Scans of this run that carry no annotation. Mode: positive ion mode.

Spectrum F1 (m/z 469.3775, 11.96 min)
BEGIN PEAKS
- [122.1039,71.83]
- [152.8468,100.00]
- [221.1574,92.97]
- [274.1914,47.88]
- [274.2671,63.38]
- [280.0850,46.48]
- [281.1373,43.65]
- [287.1787,60.55]
- [293.1620,56.35]
- [304.9906,53.52]
- [315.1799,94.38]
- [330.9966,52.10]
- [338.8177,90.14]
- [425.2845,59.13]
- [426.8027,61.96]
- [449.2752,81.69]
- [466.3427,60.55]
- [469.3826,83.11]
END PEAKS

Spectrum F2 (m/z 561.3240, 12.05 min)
BEGIN PEAKS
- [179.0906,13.68]
- [235.2389,12.52]
- [253.0424,11.83]
- [277.1748,13.68]
- [309.3000,11.37]
- [311.3185,15.54]
- [313.2698,16.71]
- [327.3429,12.30]
- [336.3302,17.64]
- [420.3098,11.14]
- [457.4817,12.76]
- [458.2942,11.60]
- [515.3286,17.87]
- [516.3098,12.52]
- [517.3251,14.38]
- [559.3798,59.62]
- [559.5203,15.08]
- [561.3226,100.00]
END PEAKS

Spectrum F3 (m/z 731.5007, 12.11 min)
BEGIN PEAKS
- [82.9421,20.89]
- [145.0886,17.72]
- [163.1474,17.41]
- [184.0764,100.00]
- [265.2499,15.19]
- [288.2072,22.47]
- [348.8953,16.46]
- [368.3250,16.14]
- [422.4077,16.46]
- [443.0319,17.41]
- [473.2840,14.25]
- [561.3591,17.41]
- [592.5978,15.82]
- [634.4432,14.87]
- [666.9950,14.25]
- [686.4356,18.68]
- [690.4433,18.36]
- [728.4738,19.30]
END PEAKS

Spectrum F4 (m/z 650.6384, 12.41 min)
BEGIN PEAKS
- [110.0940,15.33]
- [125.1315,12.96]
- [188.1021,11.23]
- [252.2681,12.74]
- [254.2659,12.74]
- [262.2603,12.74]
- [264.1746,13.39]
- [264.2668,100.00]
- [265.2720,63.48]
- [282.2770,15.77]
- [300.2777,14.47]
- [313.2027,11.02]
- [374.0768,11.02]
- [535.3381,25.49]
- [591.3899,12.10]
- [593.2163,11.23]
- [647.4337,23.11]
- [648.3922,11.88]
END PEAKS

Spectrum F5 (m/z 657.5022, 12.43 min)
BEGIN PEAKS
- [82.9437,15.84]
- [121.0975,13.94]
- [234.1728,16.13]
- [260.8133,15.58]
- [279.2302,16.39]
- [317.2099,19.13]
- [318.2003,13.66]
- [320.3101,14.21]
- [341.3061,15.30]
- [373.2337,18.58]
- [442.7548,15.58]
- [445.3015,16.13]
- [522.8976,18.58]
- [539.4034,16.66]
- [587.4783,15.84]
- [654.5361,14.21]
- [655.4874,15.58]
- [657.5010,100.00]
END PEAKS

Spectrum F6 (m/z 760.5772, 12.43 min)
BEGIN PEAKS
- [106.9608,11.75]
- [117.1038,11.29]
- [125.0025,12.67]
- [126.0069,12.21]
- [140.9024,13.13]
- [156.9409,12.67]
- [157.1277,15.67]
- [160.9834,15.89]
- [184.0052,12.67]
- [184.0729,100.00]
- [233.1761,11.98]
- [283.2639,14.75]
- [315.1228,14.51]
- [489.7356,11.75]
- [616.5300,11.75]
- [634.2416,11.29]
- [692.9958,11.75]
- [760.5742,18.43]
END PEAKS

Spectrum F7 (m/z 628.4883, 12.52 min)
BEGIN PEAKS
- [201.0804,8.39]
- [214.1657,10.03]
- [240.9869,10.95]
- [280.1311,10.58]
- [355.0667,12.23]
- [361.0247,8.39]
- [412.2348,8.94]
- [419.3117,10.22]
- [438.2283,9.67]
- [560.5011,100.00]
- [561.5064,43.97]
- [561.5911,13.32]
- [562.5106,25.54]
- [563.5077,10.40]
- [582.1042,8.94]
- [612.6027,10.03]
- [625.5112,8.58]
- [626.3433,13.13]
END PEAKS

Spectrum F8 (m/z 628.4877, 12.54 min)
BEGIN PEAKS
- [95.0880,6.42]
- [184.8909,5.90]
- [230.1478,6.32]
- [242.2788,6.00]
- [281.2271,7.24]
- [313.2793,5.49]
- [326.2434,7.35]
- [327.2459,5.69]
- [442.9729,5.69]
- [534.3331,5.59]
- [547.4438,5.49]
- [560.5009,100.00]
- [561.5045,48.24]
- [563.5002,12.94]
- [569.0190,5.80]
- [625.2981,6.00]
- [625.4075,5.69]
- [625.5609,7.45]
END PEAKS

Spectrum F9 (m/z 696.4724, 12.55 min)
BEGIN PEAKS
- [87.0450,21.51]
- [158.1287,7.97]
- [282.3216,7.82]
- [286.1790,7.67]
- [314.2100,7.52]
- [319.2014,9.17]
- [430.2838,8.42]
- [559.5609,9.17]
- [560.4998,100.00]
- [561.5027,21.96]
- [562.5125,15.34]
- [656.0075,8.87]
- [675.9571,7.82]
- [693.4204,8.27]
- [693.4748,8.72]
- [693.5959,9.02]
- [694.4443,7.97]
- [694.6243,10.22]
END PEAKS

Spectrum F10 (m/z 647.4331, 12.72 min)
BEGIN PEAKS
- [101.0522,6.88]
- [117.0869,6.79]
- [130.0399,6.00]
- [132.0972,6.49]
- [215.1914,6.49]
- [247.2425,6.59]
- [250.2490,5.51]
- [252.2669,14.16]
- [262.2574,9.83]
- [264.2680,100.00]
- [264.3314,7.37]
- [265.2645,16.52]
- [281.9714,5.51]
- [282.2779,29.59]
- [283.2867,5.70]
- [599.1829,5.61]
- [644.5979,6.00]
- [647.4315,12.39]
END PEAKS

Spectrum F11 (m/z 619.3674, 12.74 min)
BEGIN PEAKS
- [133.0955,14.51]
- [180.0397,15.05]
- [208.9711,15.32]
- [209.0832,16.66]
- [218.9965,15.05]
- [220.9890,15.05]
- [240.9610,28.76]
- [262.2549,15.86]
- [264.2671,28.76]
- [331.1079,19.36]
- [476.2959,14.51]
- [499.7572,16.13]
- [537.4012,18.01]
- [537.4460,14.51]
- [583.0668,13.71]
- [616.5956,22.85]
- [617.5110,14.78]
- [619.3713,100.00]
END PEAKS

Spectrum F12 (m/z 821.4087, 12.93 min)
BEGIN PEAKS
- [156.1353,34.03]
- [158.1538,14.55]
- [158.9622,14.81]
- [160.0895,11.95]
- [161.0996,11.69]
- [203.1210,12.99]
- [215.1649,11.69]
- [490.9688,15.84]
- [538.3843,13.50]
- [552.4224,18.44]
- [622.8896,16.63]
- [685.4340,100.00]
- [685.5156,11.95]
- [686.4379,39.75]
- [687.4370,31.96]
- [688.4417,12.21]
- [707.4910,13.24]
- [819.5461,11.95]
END PEAKS

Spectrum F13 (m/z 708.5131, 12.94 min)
BEGIN PEAKS
- [238.0191,5.83]
- [439.2011,9.65]
- [483.8477,6.00]
- [495.2648,50.20]
- [496.2712,23.22]
- [497.2687,8.44]
- [551.3295,84.18]
- [552.3282,37.99]
- [552.4658,5.91]
- [607.3912,100.00]
- [608.3957,62.70]
- [609.3963,15.56]
- [639.5126,6.96]
- [640.4946,5.91]
- [663.4557,69.73]
- [664.4538,52.88]
- [665.4565,20.43]
- [708.5067,7.21]
END PEAKS

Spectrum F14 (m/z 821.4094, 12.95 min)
BEGIN PEAKS
- [95.0805,11.36]
- [153.1126,11.36]
- [154.1006,14.40]
- [158.1566,10.55]
- [163.0932,16.03]
- [197.1151,11.56]
- [216.9126,12.37]
- [389.2539,13.79]
- [506.4936,11.36]
- [537.3852,20.08]
- [644.8459,12.57]
- [682.5850,12.98]
- [685.4363,100.00]
- [686.4365,50.10]
- [687.4421,27.78]
- [697.4771,11.97]
- [727.7809,23.12]
- [816.5548,12.78]
END PEAKS

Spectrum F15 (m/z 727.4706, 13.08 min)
BEGIN PEAKS
- [685.4376,100.00]
- [686.4399,52.88]
- [686.5316,2.69]
- [687.4428,11.98]
END PEAKS

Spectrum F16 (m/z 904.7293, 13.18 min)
BEGIN PEAKS
- [87.0449,11.44]
- [158.0388,11.44]
- [163.9685,11.81]
- [232.8943,12.36]
- [242.2843,100.00]
- [243.2924,36.35]
- [244.1745,28.59]
- [247.1677,20.10]
- [343.9633,13.46]
- [364.2846,11.81]
- [439.3699,16.78]
- [459.7895,13.10]
- [528.8930,11.07]
- [530.0823,12.73]
- [663.4568,23.80]
- [833.5969,18.44]
- [836.0666,11.81]
- [883.5329,12.18]
END PEAKS

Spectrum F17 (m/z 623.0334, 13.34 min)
BEGIN PEAKS
- [120.9993,26.86]
- [132.9873,34.81]
- [166.0879,27.86]
- [207.9486,35.33]
- [264.9359,33.81]
- [346.7746,26.86]
- [373.9543,28.86]
- [393.9726,41.79]
- [403.3641,28.35]
- [408.3699,28.35]
- [475.9861,40.30]
- [477.9925,41.79]
- [478.9702,26.86]
- [540.0004,100.00]
- [558.0150,57.72]
- [619.5951,34.33]
- [620.2237,28.35]
- [620.3722,29.35]
END PEAKS

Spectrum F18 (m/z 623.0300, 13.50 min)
BEGIN PEAKS
- [125.9936,13.75]
- [289.9447,13.75]
- [291.9958,13.15]
- [351.9630,11.21]
- [393.9671,14.80]
- [409.9346,12.26]
- [413.9761,17.93]
- [415.9724,14.65]
- [416.9744,13.45]
- [455.9905,10.61]
- [457.9774,11.81]
- [459.3639,11.51]
- [475.9976,11.66]
- [477.9905,23.17]
- [484.8664,11.96]
- [540.0045,100.00]
- [558.0151,31.97]
- [623.0356,71.87]
END PEAKS

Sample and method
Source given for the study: Homo sapiens
Mass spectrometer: maXis
Preparation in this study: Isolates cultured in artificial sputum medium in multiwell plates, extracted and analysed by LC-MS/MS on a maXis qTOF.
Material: culture
Medium: artificial sputum medium
Project: CF Strains ASM Media
MassIVE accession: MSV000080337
